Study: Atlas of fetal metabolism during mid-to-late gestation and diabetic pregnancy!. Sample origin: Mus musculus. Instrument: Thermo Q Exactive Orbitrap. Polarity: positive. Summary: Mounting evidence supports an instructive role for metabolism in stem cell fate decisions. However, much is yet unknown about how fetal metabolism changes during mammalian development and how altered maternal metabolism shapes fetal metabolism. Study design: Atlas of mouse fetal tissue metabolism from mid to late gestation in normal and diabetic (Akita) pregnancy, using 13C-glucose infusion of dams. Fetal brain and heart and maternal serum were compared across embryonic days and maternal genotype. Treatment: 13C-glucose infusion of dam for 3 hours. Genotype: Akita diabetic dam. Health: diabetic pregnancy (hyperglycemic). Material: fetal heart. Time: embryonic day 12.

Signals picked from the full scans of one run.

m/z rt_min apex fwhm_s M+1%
167.1541 0.18 2.8e4 24 -
212.1275 0.29 6.1e4 75 -
171.1202 0.35 6.8e3 34 -
89.0714 0.35 4.5e3 38 -
212.1162 0.41 1.1e4 30 -
234.0893 0.41 7.4e3 27 -
270.1807 0.41 4.4e3 65 -
210.0721 0.52 5.2e3 58 -
227.1636 0.52 4.6e3 47 -
212.1309 0.63 4.3e4 24 -
391.9599 0.63 5.7e3 65 -
184.1080 0.63 4.9e3 51 -
380.1727 0.63 4.2e3 51 -
333.1683 0.69 5.2e3 61 -
356.0053 0.75 5.0e3 61 -
143.0701 0.75 4.4e3 24 -
406.2025 0.75 4.2e3 34 -
234.0672 0.81 5.3e3 41 -
187.1330 0.81 5.2e3 34 -
202.9214 0.81 4.9e3 47 -
212.1768 0.86 3.0e4 30 -
212.1175 0.86 1.3e4 34 -
241.0855 0.86 5.2e3 54 -
340.1218 0.86 4.7e3 48 -
240.1226 0.86 4.4e3 58 -
258.0546 0.86 4.2e3 31 -
212.0514 0.92 1.3e4 54 -
229.1264 0.92 4.8e3 44 -
182.1175 0.92 4.2e3 24 -
128.0819 0.92 4.0e3 51 -
257.1524 0.97 3.1e4 21 -
212.0146 0.97 2.3e4 24 -
342.2017 0.97 1.2e4 65 -
461.1390 0.97 7.7e3 65 -
383.2036 0.97 5.8e3 54 -
112.0508 0.97 4.3e3 24 -
243.1370 1.03 5.1e3 31 -
179.1065 1.03 4.5e3 31 -
212.0614 1.09 6.2e4 48 -
162.1123 1.09 5.8e3 54 -
408.3678 1.09 4.3e3 27 -
234.1133 1.20 6.4e3 34 -
294.1330 1.20 5.2e3 24 -
212.1642 1.20 5.1e3 21 -
498.8033 1.46 2.8e5 8 -
394.3522 1.51 2.7e5 13 -
418.2434 1.55 2.7e5 16 -
352.3207 1.55 2.5e5 16 -
118.0652 1.68 2.6e5 20 -
231.1592 1.68 2.5e5 22 -
125.0962 1.73 2.3e5 22 -
183.1379 1.83 2.7e5 14 -
173.1171 1.92 2.1e5 14 -
117.0912 1.92 1.5e5 14 -
244.1541 1.97 2.6e5 8 -
194.1174 1.97 1.8e5 36 -
175.0900 1.97 1.6e5 628 -
590.3601 2.01 2.5e5 12 -
302.2453 2.01 2.0e5 18 -
342.3110 2.06 2.0e5 27 -
124.0870 2.06 1.8e5 15 -
304.2480 2.06 8.5e4 21 -
146.1175 2.11 2.8e5 24 -
325.3211 2.11 1.4e5 18 -
125.0710 2.11 9.2e4 15 -
174.0551 2.16 1.7e5 19 -
441.1513 2.16 1.7e5 15 -
156.1019 2.16 1.6e5 93 -
144.1019 2.16 9.5e4 28 -
162.1124 2.21 2.4e5 34 -
353.2661 2.21 2.2e5 24 -
152.0473 2.21 8.6e4 107 -
198.0225 2.21 6.8e4 16 -
248.1490 2.21 5.4e4 25 -
251.0483 2.26 1.8e5 35 -
172.0968 2.26 1.7e5 57 -
323.1098 2.26 1.4e5 38 -
175.0866 2.26 1.3e5 19 -
147.0552 2.26 9.7e4 22 -
131.0703 2.26 9.7e4 35 -
192.0867 2.26 8.5e4 22 -
386.3457 2.26 6.1e4 12 -
226.0837 2.26 5.8e4 16 -
223.0964 2.26 5.0e4 19 -
192.0689 2.32 1.7e5 51 -
296.0985 2.32 9.9e4 32 -
190.0498 2.32 6.8e4 88 -
212.0839 2.32 6.7e4 22 -
207.1228 2.32 6.0e4 41 -
185.0978 2.32 5.3e4 48 -
200.1284 2.32 5.2e4 38 -
132.1020 2.37 7.0e4 35 -
245.0994 2.42 1.7e5 44 -
380.0866 2.42 1.2e5 58 -
212.0622 2.42 7.4e4 35 -
224.1490 2.42 4.5e4 29 -
471.1258 2.42 3.8e4 13 -
224.1856 2.42 2.7e4 221 -
193.1072 2.47 6.0e4 39 -
202.1499 2.47 5.9e4 38 -
123.0407 2.47 4.9e4 36 -
146.0600 2.47 4.2e4 19 -
150.0583 2.47 3.7e4 32 -
175.0503 2.52 1.8e5 49 -
159.1128 2.52 9.3e4 61 -
202.2123 2.52 5.2e4 26 -
202.1722 2.52 4.3e4 26 -
124.0970 2.52 3.5e4 36 -
189.0660 2.52 2.9e4 32 -
149.0808 2.58 3.3e4 36 -
123.0196 2.58 3.0e4 16 -
212.0327 2.58 3.0e4 42 -
143.0703 2.58 2.8e4 39 -
304.1750 2.58 1.9e4 39 -
210.1336 2.63 1.4e5 39 -
304.2995 2.63 1.0e5 42 23
197.0574 2.63 6.2e4 29 -
178.0609 2.63 4.9e4 45 -
112.0760 2.63 4.7e4 36 -
154.0498 2.63 4.6e4 42 -
167.0928 2.63 3.8e4 29 -
205.0605 2.63 2.6e4 33 -
148.0968 2.69 1.4e5 29 -
256.2996 2.69 1.0e5 32 21
188.0918 2.69 9.6e4 71 -
166.1074 2.69 7.9e4 42 -
309.3258 2.69 5.4e4 45 -
244.9974 2.69 4.5e4 46 -
212.0754 2.69 4.4e4 33 -
97.0401 2.69 4.1e4 16 -
259.1285 2.69 3.6e4 33 -
250.0933 2.69 2.4e4 29 -
248.0351 2.69 1.9e4 26 -
266.1387 2.69 1.8e4 52 -
258.1337 2.69 1.7e4 36 -
152.1070 2.69 1.4e4 20 -
204.0690 2.74 5.2e4 52 -
147.0764 2.74 3.7e4 33 -
170.0925 2.74 3.3e4 36 -
155.0814 2.74 2.6e4 33 -
365.2066 2.74 2.3e4 139 -
164.1282 2.74 1.9e4 20 -
176.0536 2.74 1.9e4 19 -
113.0600 2.74 1.7e4 39 -
212.1290 2.80 8.3e4 35 -
212.1775 2.80 4.7e4 42 -
102.0918 2.80 3.7e4 130 -
159.0652 2.80 1.3e4 26 -
158.0812 2.85 2.1e5 59 -
262.0238 2.85 1.9e5 42 -
232.1178 2.85 6.5e4 53 -
232.0612 2.85 6.0e4 45 -
138.0549 2.85 5.7e4 65 -
236.0727 2.85 4.3e4 180 -
256.0587 2.85 3.5e4 94 -
252.1090 2.85 2.7e4 42 -
121.0399 2.85 2.0e4 29 -
216.0663 2.85 1.9e4 52 -
139.0502 2.90 1.0e5 82 -
254.1596 2.90 7.0e4 43 -
241.1051 2.90 1.8e4 26 -
178.0533 2.90 1.7e4 76 -
288.2530 2.90 1.6e4 56 -
180.0654 2.90 1.3e4 13 -
274.1760 2.90 1.2e4 17 -
148.1331 2.96 9.7e4 33 -
281.2949 2.96 9.0e4 49 -
286.1030 2.96 5.5e4 40 -
196.1179 2.96 4.5e4 36 -
163.0501 2.96 4.3e4 43 -
85.0654 2.96 3.3e4 29 -
154.0610 2.96 2.7e4 43 -
194.0481 2.96 2.3e4 43 -
367.1709 2.96 1.8e4 43 -
289.1390 2.96 1.6e4 33 -
228.2685 3.02 2.0e5 39 15
168.0655 3.02 1.7e5 30 11
124.0395 3.02 1.3e5 49 -
168.1019 3.02 7.5e4 43 -
150.0550 3.02 3.4e4 26 -
179.1018 3.02 3.2e4 36 -
462.1509 3.02 2.4e4 39 -
159.0846 3.02 1.7e4 33 -
151.1117 3.02 1.5e4 23 -
270.2790 3.02 1.4e4 26 -
207.0766 3.02 1.4e4 13 -
103.9556 3.02 1.2e4 20 -
279.1338 3.02 1.2e4 36 -
174.1125 3.07 1.8e5 66 10
212.0606 3.07 8.6e4 39 -
151.0615 3.07 3.9e4 43 -
113.0349 3.07 2.6e4 39 -
101.0601 3.07 1.7e4 36 -
377.1452 3.07 1.7e4 30 -
291.1410 3.07 1.5e4 36 -
166.9750 3.07 1.2e4 46 -
140.0342 3.13 1.4e5 36 -
240.1017 3.13 6.7e4 46 -
283.1034 3.13 5.5e4 43 -
189.1234 3.13 3.6e4 69 -
312.1299 3.13 2.4e4 46 -
122.0239 3.13 2.2e4 23 -
230.0846 3.13 1.9e4 36 -
248.1127 3.13 1.6e4 59 -
164.0453 3.13 1.6e4 36 -
227.2118 3.13 1.5e4 66 -
171.0845 3.13 1.5e4 39 -
146.0270 3.13 1.1e4 20 -
212.1259 3.18 5.4e4 13 -
221.0152 3.18 3.4e4 46 -
203.0915 3.18 1.8e4 46 -
187.0575 3.18 1.8e4 33 -
269.1602 3.18 1.4e4 23 -
208.1181 3.24 1.8e5 46 -
219.0183 3.24 1.2e5 46 -
206.0811 3.24 5.8e4 33 -
245.1127 3.24 4.5e4 36 -
220.1285 3.24 3.9e4 13 -
219.1339 3.24 2.9e4 49 -
378.0709 3.24 1.8e4 53 -
253.2636 3.24 1.5e4 33 -
218.0561 3.24 1.2e4 36 -
150.1125 3.29 1.6e5 33 -
170.0812 3.29 1.5e5 53 -
186.1125 3.29 1.4e5 46 13
180.1018 3.29 4.2e4 65 -
203.1026 3.29 3.6e4 62 -
236.0447 3.29 2.3e4 39 -
134.0981 3.29 2.3e4 23 -
245.0589 3.29 1.9e4 39 -
345.1684 3.29 1.4e4 17 -
405.1984 3.29 1.4e4 33 -
256.1177 3.29 1.4e4 56 -
216.1594 3.35 9.4e4 49 -
241.0002 3.35 2.7e4 39 -
220.0863 3.35 2.6e4 26 -
238.0923 3.35 2.0e4 65 -
282.2218 3.35 1.7e4 55 -
277.1837 3.35 1.7e4 59 -
273.1205 3.35 1.6e4 26 -
183.0864 3.35 1.6e4 33 -
257.1128 3.35 1.3e4 26 -
243.0839 3.35 1.3e4 39 -
479.1918 3.40 8.9e4 46 23
271.2741 3.40 7.8e4 49 21
317.1489 3.40 7.3e4 91 -
220.1282 3.40 5.7e4 30 -
269.1007 3.40 3.3e4 36 -
279.1543 3.40 3.1e4 33 -
234.1505 3.40 2.6e4 49 -
165.1135 3.40 2.6e4 212 -
209.1214 3.40 1.7e4 30 -
415.2108 3.40 1.6e4 139 -
151.0866 3.40 1.4e4 49 -
134.0394 3.40 1.3e4 23 -
230.1749 3.40 1.2e4 26 -
453.1874 3.45 8.5e4 59 -
200.1645 3.45 7.4e4 29 -
245.1493 3.45 3.5e4 123 -
156.0291 3.45 2.6e4 39 -
220.1413 3.45 2.2e4 33 -
236.0915 3.45 2.0e4 46 -
230.2476 3.45 1.6e4 33 -
260.1603 3.45 1.6e4 39 -
372.0775 3.45 1.5e4 23 -
151.1118 3.45 1.4e4 61 -
279.1012 3.45 1.3e4 59 -
189.1486 3.45 1.3e4 49 -
187.1078 3.45 1.2e4 20 -
265.1756 3.45 1.2e4 26 -
228.2321 3.51 1.1e5 49 16
276.1803 3.51 1.1e5 72 -
220.1034 3.51 2.9e4 52 -
271.1138 3.51 2.8e4 36 -
220.2019 3.51 2.7e4 33 -
220.1355 3.51 1.8e4 26 -
212.0715 3.51 1.8e4 26 -
416.0276 3.51 1.7e4 75 -
166.0499 3.51 1.6e4 36 -
238.1283 3.51 1.5e4 43 -
122.0603 3.51 1.3e4 72 -
134.0271 3.56 2.2e5 36 -
202.1074 3.56 2.1e5 56 9
258.1083 3.56 1.3e5 36 -
220.1290 3.56 7.5e4 33 -
383.2171 3.56 6.3e4 303 -
261.0285 3.56 4.9e4 49 -
324.0913 3.56 4.8e4 43 -
97.0401 3.56 3.8e4 33 -
165.0862 3.56 3.2e4 43 -
217.0821 3.56 2.4e4 46 -
264.0816 3.56 2.4e4 43 -
162.0663 3.56 2.0e4 53 -
98.0235 3.56 1.9e4 46 -
178.0355 3.56 1.7e4 120 -
520.2321 3.56 1.6e4 49 -
118.0501 3.56 1.6e4 20 -
233.1129 3.56 1.3e4 23 -
140.0706 3.56 1.2e4 42 -
226.1800 3.56 1.2e4 39 -
180.0445 3.56 1.2e4 26 -
276.1956 3.62 1.2e5 285 -
184.0968 3.62 8.3e4 59 -
461.2101 3.62 8.1e4 36 20
464.2059 3.62 7.1e4 52 27
246.1142 3.62 6.1e4 49 -
313.1753 3.62 5.7e4 294 -
250.1284 3.62 3.8e4 42 -
242.1124 3.62 3.4e4 43 -
210.1226 3.62 3.2e4 16 -
346.0731 3.62 1.9e4 36 -
231.1431 3.62 1.7e4 106 -
235.1691 3.62 1.5e4 97 -
486.1878 3.62 1.4e4 42 -
258.0737 3.67 9.5e4 52 -
196.0639 3.67 9.5e4 26 -
220.0304 3.67 5.6e4 39 -
137.0589 3.67 4.4e4 33 -
114.0551 3.67 4.4e4 33 -
156.0403 3.67 4.3e4 26 -
220.1449 3.67 3.5e4 49 -
220.1322 3.67 3.3e4 52 -
355.1721 3.67 2.9e4 26 -
390.2230 3.67 2.7e4 52 -
347.1493 3.67 2.6e4 26 -
136.0442 3.67 2.5e4 26 -
236.1127 3.67 2.2e4 181 -
126.0663 3.67 2.0e4 74 -
112.0621 3.67 1.7e4 23 -
323.1810 3.73 1.5e5 49 13
220.1522 3.73 8.8e4 39 -
180.0866 3.73 6.7e4 39 -
221.1154 3.73 5.3e4 43 -
90.0555 3.73 4.8e4 46 -
210.1653 3.73 4.3e4 29 -
215.1026 3.73 2.7e4 75 -
210.1420 3.73 2.4e4 33 -
100.1125 3.73 2.2e4 174 -
296.0890 3.73 2.2e4 52 -
314.1070 3.73 1.9e4 29 -
234.1699 3.73 1.8e4 23 -
113.0600 3.73 1.5e4 26 -
242.1390 3.73 1.4e4 23 -
305.1241 3.73 1.2e4 13 -
260.1492 3.73 1.1e4 26 -
256.1653 3.78 8.3e4 145 -
182.1023 3.78 5.5e4 52 -
146.1175 3.78 5.1e4 46 -
167.0450 3.78 4.5e4 33 -
115.0869 3.78 4.5e4 20 -
171.0763 3.78 3.9e4 49 -
182.0561 3.78 3.8e4 42 -
236.1297 3.78 3.5e4 33 -
446.1952 3.78 2.4e4 56 -
175.1077 3.78 2.4e4 39 -
332.1853 3.78 1.8e4 186 -
246.0972 3.78 1.6e4 46 -
210.1470 3.78 1.5e4 20 -
211.1316 3.78 1.4e4 26 -
83.0609 3.78 1.1e4 26 -
199.1567 3.84 1.5e5 23 25
200.2373 3.84 1.0e5 39 16
212.0602 3.84 9.3e4 49 -
220.1563 3.84 6.8e4 23 -
155.0451 3.84 6.0e4 42 -
147.0756 3.84 4.6e4 42 -
334.1587 3.84 3.5e4 45 -
303.1336 3.84 3.0e4 55 -
342.2019 3.84 2.8e4 183 -
165.0758 3.84 2.1e4 78 -
127.0156 3.84 2.0e4 23 -
350.1207 3.84 2.0e4 42 -
245.0952 3.84 1.9e4 39 -
227.1023 3.84 1.7e4 46 -
135.0756 3.84 1.6e4 23 -
169.1335 3.84 1.5e4 42 -
152.0567 3.84 1.5e4 29 -
303.1418 3.84 1.2e4 36 -
142.0863 3.89 9.7e4 48 -
328.1386 3.89 9.1e4 45 30
168.0324 3.89 4.8e4 32 -
218.1023 3.89 4.3e4 52 -
148.1332 3.89 4.3e4 23 -
210.1687 3.89 4.0e4 36 -
325.1536 3.89 3.8e4 29 -
115.0635 3.89 2.2e4 26 -
179.0913 3.89 1.9e4 42 -
158.0964 3.89 1.8e4 42 -
211.9963 3.89 1.6e4 13 -
166.0727 3.94 2.2e5 36 -
166.0616 3.94 8.4e4 23 -
166.1075 3.94 8.1e4 23 -
192.0689 3.94 2.6e4 32 -
181.0528 3.94 2.5e4 29 -
178.1332 3.94 2.5e4 19 -
185.0574 3.94 1.9e4 29 -
255.1443 3.94 1.9e4 39 -
156.0654 3.94 1.8e4 107 -
190.0145 3.94 1.5e4 20 -
385.1965 4.00 8.6e4 26 -
